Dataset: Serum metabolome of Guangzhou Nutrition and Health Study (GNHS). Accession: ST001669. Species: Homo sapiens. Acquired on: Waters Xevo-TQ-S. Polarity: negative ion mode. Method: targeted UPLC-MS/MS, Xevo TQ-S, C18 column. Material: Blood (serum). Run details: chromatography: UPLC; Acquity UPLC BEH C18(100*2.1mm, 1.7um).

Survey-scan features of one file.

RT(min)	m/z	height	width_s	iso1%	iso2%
1.85	300.000	7.3e4	2	-	-
1.86	209.900	4.1e3	2	-	-
1.87	263.000	1.2e5	8	-	-
1.89	179.900	4.5e4	1	-	-
1.97	179.900	2.0e4	5	-	-
1.99	215.900	3.4e4	1	-	-
2.01	270.000	5.0e5	5	-	-
2.02	209.900	2.3e4	2	-	-
2.04	237.000	6.4e3	2	-	-
2.06	179.900	2.8e4	1	-	-
2.07	300.000	3.3e4	2	-	-
2.09	215.900	3.1e4	4	-	-
2.10	300.000	1.9e4	2	-	-
2.12	179.900	3.1e4	2	-	-
2.17	215.900	1.5e4	3	-	-
2.17	209.900	4.2e3	3	-	-
2.17	263.000	3.0e3	2	-	-
2.21	443.100	1.1e5	4	-	-
2.24	300.000	3.9e4	3	-	-
2.26	251.000	2.5e4	1	-	-
2.26	237.000	3.5e3	2	-	-
2.30	251.000	7.9e3	3	-	-
2.32	239.900	8.2e5	4	-	-
2.34	209.900	2.3e4	1	-	-
2.34	307.900	2.1e4	1	-	-
2.36	263.000	4.6e3	2	-	-
2.38	300.000	1.4e4	1	-	-
2.44	179.900	5.1e4	3	-	-
2.44	251.000	6.4e3	1	-	-
2.44	307.900	4.9e3	2	-	-
2.45	239.900	5.3e3	2	-	-
2.47	300.000	2.4e4	2	-	-
2.49	237.000	3.5e5	4	-	-
2.54	263.000	1.0e4	2	-	-
2.55	215.900	3.3e4	3	-	-
2.56	307.900	4.7e3	1	-	-
2.61	280.900	7.1e4	4	-	-
2.62	325.900	4.7e3	2	-	-
2.65	251.000	3.1e4	1	-	-
2.68	300.000	1.5e4	1	-	-
